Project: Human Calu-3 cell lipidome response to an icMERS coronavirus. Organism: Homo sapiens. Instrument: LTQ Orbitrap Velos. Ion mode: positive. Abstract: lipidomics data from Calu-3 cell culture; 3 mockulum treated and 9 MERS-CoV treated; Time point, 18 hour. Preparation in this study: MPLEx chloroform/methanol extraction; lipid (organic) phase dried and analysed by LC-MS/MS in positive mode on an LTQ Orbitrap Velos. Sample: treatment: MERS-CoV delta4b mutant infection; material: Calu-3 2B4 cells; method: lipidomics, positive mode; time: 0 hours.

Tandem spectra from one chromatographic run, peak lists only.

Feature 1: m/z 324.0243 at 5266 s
peak_mz <- c(222.9769, 264.0032, 264.9872, 265.9935, 284.0196)
relInt <- c(0.47, 0.43, 1.00, 0.04, 0.05)

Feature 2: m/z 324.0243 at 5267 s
peak_mz <- c(71.0669, 123.1024, 138.1341, 139.1265, 160.9840, 179.9505, 181.2144, 206.1320, 236.2134, 239.1329, 252.0936, 262.1590, 264.0956, 265.1254, 266.0473, 267.0193, 288.1991, 296.2812, 305.3341, 306.2951, 307.3069)
relInt <- c(0.04, 0.04, 0.07, 0.04, 0.05, 0.05, 0.05, 0.05, 0.05, 0.05, 0.04, 0.04, 0.59, 0.32, 0.10, 0.09, 0.09, 0.08, 0.15, 1.00, 0.29)

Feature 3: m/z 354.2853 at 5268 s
peak_mz <- c(102.9937, 175.0382, 294.2417, 336.3437, 337.3532)
relInt <- c(1.00, 0.44, 0.11, 0.18, 0.26)

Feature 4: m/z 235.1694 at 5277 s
peak_mz <- c(151.0334, 175.1728, 176.1231, 179.1437, 180.1051, 189.1901, 193.0839, 207.0926, 217.1874, 218.1607)
relInt <- c(0.06, 0.08, 0.05, 0.15, 0.05, 0.06, 1.00, 0.07, 0.41, 0.07)

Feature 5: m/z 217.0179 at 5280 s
peak_mz <- c(110.9623, 121.9561, 122.9527, 130.0317, 133.1102, 155.1086, 157.0399, 157.9561, 159.1136, 161.1315, 171.0177, 173.0540, 175.0406, 175.9212, 180.9791, 182.8943, 189.1095, 199.0408, 199.9052)
relInt <- c(0.09, 0.05, 0.06, 0.05, 0.05, 0.72, 0.54, 0.10, 0.13, 0.05, 0.07, 0.77, 0.11, 0.07, 0.05, 0.06, 0.04, 1.00, 0.17)

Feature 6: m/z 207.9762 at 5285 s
peak_mz <- c(98.0958, 148.1122, 151.1223, 166.0865, 190.0887, 190.1230, 190.1575, 207.9760)
relInt <- c(0.02, 0.03, 0.03, 0.06, 0.02, 0.04, 0.02, 1.00)

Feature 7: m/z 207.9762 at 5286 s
peak_mz <- c(134.0401, 161.1985, 165.0217, 166.1652, 166.9240, 168.2012, 173.1474, 189.1115, 190.0403, 204.9838)
relInt <- c(0.31, 0.05, 0.48, 0.30, 0.10, 0.12, 0.10, 0.34, 1.00, 0.10)

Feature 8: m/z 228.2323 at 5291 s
peak_mz <- c(93.0830, 98.0674, 111.0063, 121.1163, 128.1295, 142.0939, 153.1853, 154.1239, 158.1891, 164.0624, 168.1871, 169.1127, 170.1871, 181.9965, 183.0804, 186.1563, 187.0187, 192.1431, 193.1927, 194.0918, 210.1956, 211.1199)
relInt <- c(0.08, 0.10, 0.17, 0.10, 0.84, 0.16, 0.21, 0.08, 0.12, 0.09, 0.63, 0.15, 0.64, 0.11, 0.11, 0.16, 0.30, 0.30, 0.19, 0.23, 1.00, 0.45)

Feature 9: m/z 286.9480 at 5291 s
peak_mz <- c(104.9921, 177.0675)
relInt <- c(1.00, 0.25)

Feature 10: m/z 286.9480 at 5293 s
peak_mz <- c(105.0132, 115.8885, 146.0885, 171.1115, 177.0298, 181.1803, 197.2012, 204.2070, 204.9719, 223.1855, 226.2822, 227.0534, 229.1340, 241.1469, 245.1871, 259.2698, 268.2646, 269.2269, 270.1497)
relInt <- c(1.00, 0.04, 0.06, 0.06, 0.27, 0.07, 0.09, 0.07, 0.14, 0.06, 0.05, 0.09, 0.06, 0.04, 0.54, 0.04, 0.11, 0.29, 0.08)

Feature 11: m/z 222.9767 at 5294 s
peak_mz <- c(96.0874, 140.0521, 147.1507, 152.0276, 153.1545, 163.1546, 165.1714, 181.8086, 195.1824, 205.2568, 206.1308, 207.2612)
relInt <- c(0.08, 0.06, 0.06, 0.04, 0.05, 0.12, 0.12, 0.19, 0.07, 1.00, 0.13, 0.13)

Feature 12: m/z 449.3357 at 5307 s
peak_mz <- c(85.0342, 141.0336, 142.0807, 143.0887, 255.2896, 289.1128, 290.1761, 291.1812, 308.2434, 309.2966, 333.4017, 335.1818, 361.2278, 364.2011, 365.1485, 367.1344, 368.1805, 386.0122, 389.3104, 391.4069, 431.3972, 432.4450)
relInt <- c(0.16, 0.54, 0.25, 0.07, 0.07, 0.16, 0.38, 0.43, 0.16, 0.19, 0.08, 0.07, 0.09, 0.10, 0.07, 0.14, 0.07, 0.10, 0.45, 0.22, 1.00, 0.15)

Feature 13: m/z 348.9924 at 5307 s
peak_mz <- c(93.0810, 104.9926, 110.0700, 130.0276, 149.1352, 161.1289, 161.1373, 172.9780, 184.9842, 236.2295, 288.9821, 305.2112)
relInt <- c(0.53, 1.00, 0.61, 0.52, 0.49, 0.58, 0.45, 0.48, 0.73, 0.48, 0.92, 0.58)

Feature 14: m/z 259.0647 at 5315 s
peak_mz <- c(90.0868, 118.9596, 123.0725, 156.9553, 169.1321, 175.0577, 177.0545, 181.1507, 186.0361, 201.1676, 213.2529, 213.9987, 215.1530, 215.7719, 217.0061, 218.0069, 223.1861, 231.1774, 236.0821, 241.2487, 242.1414, 247.0931)
relInt <- c(0.06, 0.09, 0.17, 0.42, 0.07, 0.31, 0.39, 0.05, 0.04, 0.27, 0.05, 0.12, 0.41, 0.09, 0.49, 0.10, 0.28, 0.10, 0.08, 1.00, 0.50, 0.05)

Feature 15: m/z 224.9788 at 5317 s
peak_mz <- c(123.0650, 141.0527, 161.1717, 165.1117, 166.9610, 168.1768, 179.1057, 182.0425, 183.1367, 184.0298, 189.1475, 207.0590, 208.1937)
relInt <- c(0.08, 0.08, 0.06, 0.09, 0.06, 0.11, 0.27, 0.05, 0.18, 0.11, 0.09, 1.00, 0.20)

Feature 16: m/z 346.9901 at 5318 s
peak_mz <- c(107.0013, 123.0303, 133.0487, 153.1833, 179.1363, 186.9959, 226.0077, 237.0990, 251.1284, 261.9937, 273.2117, 281.2691, 287.1953, 289.1711, 291.3178, 301.3183, 305.0366, 306.2093, 312.1857, 319.3387, 329.1600, 330.2646)
relInt <- c(0.06, 0.06, 0.12, 0.08, 0.10, 0.15, 0.06, 0.12, 0.07, 0.12, 0.07, 0.08, 0.21, 0.18, 0.10, 0.24, 0.19, 0.06, 0.13, 0.20, 1.00, 0.28)

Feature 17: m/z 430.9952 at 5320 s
peak_mz <- c(98.9839, 104.9920, 208.9530, 210.9495, 311.2943, 312.2939, 320.9176)
relInt <- c(1.00, 0.22, 0.38, 0.16, 0.24, 0.05, 0.06)

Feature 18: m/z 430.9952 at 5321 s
peak_mz <- c(208.8143, 210.9704, 237.1149, 269.1024, 299.2937, 307.0766, 311.3032, 312.3806, 317.1881, 318.9374, 320.9056, 343.1458, 346.1417, 349.1226, 371.2672, 372.2182, 373.1419, 395.4527, 401.1100, 412.4208, 413.4101, 414.3772)
relInt <- c(0.07, 0.08, 0.11, 0.05, 0.05, 0.04, 0.47, 0.13, 0.05, 0.62, 1.00, 0.18, 0.05, 0.21, 0.18, 0.05, 0.13, 0.08, 0.04, 0.16, 0.42, 0.12)

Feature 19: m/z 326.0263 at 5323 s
peak_mz <- c(183.1204, 251.0949, 265.9526, 267.0220, 291.2624, 307.3369, 308.2652, 309.2966)
relInt <- c(0.06, 0.04, 1.00, 0.26, 0.05, 0.11, 0.38, 0.14)

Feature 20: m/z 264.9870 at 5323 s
peak_mz <- c(221.9932, 222.9769, 223.9782, 224.9790, 264.9871)
relInt <- c(0.04, 1.00, 0.75, 0.24, 0.86)

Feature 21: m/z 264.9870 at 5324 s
peak_mz <- c(123.1303, 137.0938, 149.1153, 165.1128, 169.0872, 177.2148, 179.2216, 181.0273, 204.1034, 205.0795, 207.1595, 209.2006, 219.2597, 223.2836, 229.2498, 237.1798, 246.2695, 247.2489)
relInt <- c(0.05, 0.04, 0.11, 0.06, 0.05, 0.06, 0.04, 0.07, 0.05, 0.13, 0.05, 0.04, 0.04, 0.08, 0.11, 0.07, 0.12, 1.00)

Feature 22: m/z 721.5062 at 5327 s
peak_mz <- c(184.0495, 294.7737, 365.3797, 437.4155, 485.3353, 546.6848, 574.5996, 575.8005, 578.5183, 589.6755, 636.3965, 637.8386, 639.3395, 646.3339, 647.4235, 661.4772, 663.5557, 685.6759, 702.9752, 703.7333, 704.7123, 705.5564)
relInt <- c(0.43, 0.25, 0.19, 0.20, 0.20, 0.24, 0.19, 0.23, 0.24, 0.21, 0.49, 0.19, 0.63, 0.29, 0.26, 0.75, 0.62, 0.23, 0.87, 1.00, 0.65, 0.44)

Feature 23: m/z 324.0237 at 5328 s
peak_mz <- c(135.0377, 151.1135, 180.1707, 181.1458, 198.0567, 229.2061, 239.1247, 247.2179, 253.2176, 264.0827, 265.0078, 266.1700, 268.2350, 269.2612, 271.1966, 282.1562, 283.0263, 289.3237, 296.3487, 305.2278, 306.2904, 307.1948)
relInt <- c(0.06, 0.07, 0.20, 0.09, 0.05, 0.05, 0.08, 0.06, 0.04, 0.77, 0.46, 0.24, 0.11, 0.06, 0.05, 0.11, 0.11, 0.05, 0.05, 0.23, 1.00, 0.21)

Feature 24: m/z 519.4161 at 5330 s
peak_mz <- c(179.0897, 209.1512, 311.2745, 331.3778, 332.1905, 433.3548, 434.2815, 437.1966, 445.4584, 457.1429, 459.4666, 460.4131, 461.3944, 465.7088, 473.7704, 475.6792, 483.5163, 501.5724, 502.5595, 510.5120, 511.5305, 513.8748)
relInt <- c(0.06, 0.09, 0.09, 0.07, 0.05, 0.06, 0.08, 0.10, 0.11, 0.06, 0.49, 0.11, 0.11, 0.05, 0.05, 0.05, 0.18, 1.00, 0.09, 0.21, 0.30, 0.07)

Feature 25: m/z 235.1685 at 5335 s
peak_mz <- c(97.1319, 113.0219, 119.0334, 161.1564, 175.1231, 177.1629, 179.0878, 189.1179, 193.0590, 193.8763, 207.1515, 216.0770, 217.2112)
relInt <- c(0.05, 0.08, 0.06, 0.06, 0.20, 0.15, 0.09, 0.05, 1.00, 0.07, 0.04, 0.04, 0.61)

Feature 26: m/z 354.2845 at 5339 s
peak_mz <- c(103.0120, 175.0101, 266.1123, 267.0447, 294.2567, 318.2852, 319.2977, 336.2982, 337.3098)
relInt <- c(1.00, 0.40, 0.04, 0.04, 0.10, 0.05, 0.07, 0.40, 0.40)

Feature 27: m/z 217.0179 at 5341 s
peak_mz <- c(89.0908, 104.9972, 110.8913, 115.0805, 135.1350, 137.0563, 143.1702, 147.0058, 148.1687, 155.0630, 157.0683, 157.8752, 160.0915, 173.0871, 175.0985, 199.1924)
relInt <- c(0.05, 0.05, 0.12, 0.05, 0.07, 0.05, 0.04, 0.04, 0.04, 0.60, 0.89, 0.05, 0.07, 0.58, 0.15, 1.00)

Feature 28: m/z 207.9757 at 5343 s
peak_mz <- c(107.0257, 131.0280, 148.1126, 157.9034, 166.0861, 173.9897, 191.0675, 207.9763)
relInt <- c(0.01, 0.01, 0.02, 0.01, 0.05, 0.01, 0.02, 1.00)

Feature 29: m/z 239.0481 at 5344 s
peak_mz <- c(116.9679, 117.9712, 138.0004, 138.9844, 156.0111, 162.0005, 179.0269, 180.0113, 180.9950, 182.1538, 195.0360, 196.0395, 197.0407, 221.2012)
relInt <- c(0.31, 0.12, 0.62, 0.05, 0.06, 0.34, 1.00, 0.05, 0.47, 0.13, 0.11, 0.40, 0.79, 0.05)

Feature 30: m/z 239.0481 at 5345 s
peak_mz <- c(133.0594, 178.9652, 180.9886, 182.0632, 193.1129, 195.9534, 197.0088, 203.1577, 221.1170, 221.9777)
relInt <- c(0.11, 1.00, 0.08, 0.05, 0.05, 0.14, 0.29, 0.04, 0.39, 0.13)

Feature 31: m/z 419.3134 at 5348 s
peak_mz <- c(85.0795, 127.0565, 149.0541, 155.0756, 265.2536, 275.1255, 289.2020, 293.2010, 301.2227, 317.2264, 335.1642, 337.3991, 359.2571, 360.2165, 361.2106, 363.2126, 375.3972, 376.3279, 377.3911, 378.0505, 401.3901, 402.3824)
relInt <- c(0.09, 0.58, 0.25, 0.08, 0.08, 1.00, 0.13, 0.34, 0.07, 0.08, 0.07, 0.08, 0.39, 0.14, 0.39, 0.07, 0.08, 0.07, 0.07, 0.11, 0.83, 0.25)

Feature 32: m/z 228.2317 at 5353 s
peak_mz <- c(55.9489, 88.0749, 102.1225, 106.0547, 127.1081, 128.1007, 139.0500, 142.1386, 143.0832, 157.0059, 168.0560, 169.1989, 170.2073, 175.1370, 193.1177, 210.1376, 211.2509)
relInt <- c(0.04, 0.11, 0.09, 0.12, 0.06, 0.74, 0.06, 0.11, 0.19, 0.05, 0.44, 0.15, 0.34, 0.06, 0.29, 1.00, 0.77)

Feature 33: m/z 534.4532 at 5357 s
peak_mz <- c(268.9846, 343.2492, 371.1917, 377.2105, 428.3456, 447.4882, 449.1545, 450.2736, 452.2665, 453.2193, 457.8770, 459.2976, 471.4774, 474.1980, 475.3491, 476.3716, 492.3464, 493.1882, 499.4185, 516.4432, 517.4943, 525.6762)
relInt <- c(0.20, 0.10, 0.15, 0.15, 0.15, 0.15, 0.23, 0.12, 0.29, 0.43, 0.08, 0.12, 0.11, 0.56, 0.32, 0.19, 0.08, 0.11, 0.13, 0.72, 1.00, 0.21)

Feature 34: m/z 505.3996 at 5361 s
peak_mz <- c(335.1278, 341.1821, 395.0845, 403.2163, 417.3733, 418.3113, 421.2077, 423.1575, 427.4727, 443.2574, 444.8948, 445.5049, 447.2199, 449.3806, 454.0076, 461.3921, 463.2543, 469.4811, 473.5114, 487.5007, 488.3617, 497.0873)
relInt <- c(0.05, 0.06, 0.08, 0.08, 0.12, 0.06, 0.05, 0.11, 0.05, 0.07, 0.25, 0.11, 0.31, 0.05, 0.06, 0.09, 0.07, 0.06, 0.05, 1.00, 0.35, 0.56)

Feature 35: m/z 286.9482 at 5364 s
peak_mz <- c(104.9921, 177.0677, 224.9664)
relInt <- c(1.00, 0.25, 0.05)

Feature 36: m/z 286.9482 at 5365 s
peak_mz <- c(93.0463, 97.0679, 104.9895, 155.0787, 203.2397, 205.0033, 213.0797, 223.1766, 224.9807, 226.1438, 227.1257, 228.9847, 231.0363, 243.9882, 245.0046, 251.2046, 255.1386, 259.1430, 269.1663)
relInt <- c(0.04, 0.05, 1.00, 0.08, 0.04, 0.18, 0.17, 0.04, 0.06, 0.06, 0.22, 0.06, 0.04, 0.21, 0.16, 0.14, 0.13, 0.15, 0.32)

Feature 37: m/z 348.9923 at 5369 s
peak_mz <- c(86.0983, 121.0951, 123.1591, 124.0649, 133.1012, 149.1306, 193.0710, 195.1938, 233.1920, 266.9897, 288.9920, 291.1772, 300.9388, 303.3212, 305.3148, 307.2217, 308.1110, 313.3868, 322.1056, 330.2156, 331.3249, 332.3682)
relInt <- c(0.06, 0.09, 0.08, 0.05, 0.07, 0.05, 0.06, 0.10, 0.06, 0.17, 0.25, 0.11, 0.07, 0.10, 0.10, 0.07, 0.13, 0.06, 0.07, 0.12, 1.00, 0.09)

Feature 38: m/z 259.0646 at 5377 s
peak_mz <- c(99.0884, 140.0929, 147.0491, 150.9538, 157.0346, 157.8590, 159.1136, 161.1709, 170.1609, 177.0482, 185.1288, 195.0296, 199.0570, 201.1960, 203.1311, 212.1346, 217.0818, 231.2546, 240.1978, 241.2187, 242.2976, 243.0118)
relInt <- c(0.11, 0.08, 0.10, 0.11, 0.14, 0.07, 0.08, 0.09, 0.09, 0.11, 0.32, 0.08, 0.52, 0.48, 0.21, 0.14, 0.56, 0.07, 0.11, 1.00, 0.66, 0.06)

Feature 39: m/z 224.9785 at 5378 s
peak_mz <- c(123.0003, 129.0823, 141.0118, 151.1727, 165.0521, 166.9231, 168.0734, 177.0557, 179.0722, 181.1226, 182.1610, 183.1185, 184.0012, 189.0536, 196.9787, 207.0638, 208.1728)
relInt <- c(0.09, 0.05, 0.06, 0.05, 0.12, 0.14, 0.10, 0.06, 0.26, 0.10, 0.05, 0.17, 0.13, 0.13, 0.13, 1.00, 0.11)

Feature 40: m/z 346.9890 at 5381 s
peak_mz <- c(151.1658, 163.1753, 173.0850, 187.0809, 192.1103, 203.2603, 215.1703, 247.1541, 248.2003, 259.1913, 260.2465, 265.1328, 271.3128, 273.1294, 275.3197, 287.0843, 289.1252, 290.2733, 305.3255, 305.9673, 323.9748, 329.2638)
relInt <- c(0.09, 0.09, 0.08, 0.15, 0.11, 0.09, 0.09, 0.10, 0.14, 0.10, 0.12, 0.16, 0.09, 0.16, 0.18, 0.17, 0.30, 0.11, 0.16, 0.12, 0.08, 1.00)

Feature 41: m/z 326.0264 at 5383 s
peak_mz <- c(224.9790, 266.0055, 266.9895)
relInt <- c(0.34, 0.42, 1.00)

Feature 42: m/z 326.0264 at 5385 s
peak_mz <- c(181.7785, 183.1199, 211.1237, 244.9704, 251.1024, 252.2690, 265.9445, 266.9999, 268.0497, 284.1026, 289.2878, 291.8203, 294.1261, 307.2927, 308.2510, 309.2855, 318.1784)
relInt <- c(0.06, 0.05, 0.07, 0.06, 0.05, 0.05, 1.00, 0.53, 0.09, 0.09, 0.05, 0.06, 0.05, 0.12, 0.45, 0.16, 0.09)

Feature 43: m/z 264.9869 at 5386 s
peak_mz <- c(221.9926, 222.9769, 223.9782, 224.9789, 264.9871)
relInt <- c(0.04, 1.00, 0.80, 0.24, 0.83)

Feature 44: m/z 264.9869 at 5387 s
peak_mz <- c(109.0202, 123.0919, 135.1147, 137.0143, 139.0473, 147.1310, 149.1938, 151.0935, 173.1118, 177.1474, 189.2370, 191.2219, 201.2434, 205.0688, 207.2106, 209.1906, 223.1780, 229.2469, 237.2480, 246.2288, 247.2154, 248.1384)
relInt <- c(0.10, 0.09, 0.06, 0.11, 0.06, 0.08, 0.15, 0.08, 0.13, 0.11, 0.07, 0.08, 0.06, 0.34, 0.09, 0.09, 0.19, 0.17, 0.14, 0.10, 1.00, 0.12)

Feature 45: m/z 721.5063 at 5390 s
peak_mz <- c(184.0241, 197.0372, 279.1864, 299.2927, 353.2777, 369.2742, 421.3895, 505.4224, 588.6702, 617.6602, 634.7976, 636.5249, 637.2542, 639.3477, 661.6349, 662.7534, 663.4452, 665.5071, 678.1220, 685.7245, 703.4481, 704.6391)
relInt <- c(0.57, 0.10, 0.10, 0.11, 0.10, 0.10, 0.11, 0.10, 0.11, 0.14, 0.23, 0.27, 0.22, 0.27, 0.33, 0.25, 0.39, 0.13, 0.17, 0.11, 1.00, 0.38)

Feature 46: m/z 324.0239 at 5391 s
peak_mz <- c(110.0394, 165.8136, 179.9643, 212.1783, 239.0867, 243.0510, 248.1843, 264.0467, 265.0514, 266.2786, 267.1676, 268.1974, 278.2827, 279.2390, 279.9814, 282.2359, 283.2289, 288.1914, 296.3280, 305.3054, 306.2400, 307.2692)
relInt <- c(0.06, 0.04, 0.15, 0.07, 0.12, 0.06, 0.06, 1.00, 0.91, 0.06, 0.08, 0.07, 0.09, 0.06, 0.11, 0.10, 0.07, 0.20, 0.12, 0.18, 0.80, 0.24)

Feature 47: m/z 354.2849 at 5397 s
peak_mz <- c(103.0059, 174.9816, 294.3473, 295.1919, 318.3065, 336.3041, 337.2875)
relInt <- c(1.00, 0.51, 0.06, 0.04, 0.07, 0.31, 0.31)

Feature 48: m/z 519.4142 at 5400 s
peak_mz <- c(313.2097, 407.2397, 417.4366, 419.3859, 431.2982, 435.0829, 437.1515, 437.9796, 443.3622, 445.3763, 459.2915, 461.2043, 462.1720, 465.2591, 473.5656, 475.3564, 483.7279, 491.5924, 501.3882, 502.3544, 510.7633, 511.7425)
relInt <- c(0.06, 0.05, 0.08, 0.07, 0.12, 0.07, 0.08, 0.06, 0.08, 0.05, 0.25, 0.32, 0.06, 0.05, 0.09, 0.07, 0.19, 0.06, 1.00, 0.15, 0.07, 0.12)
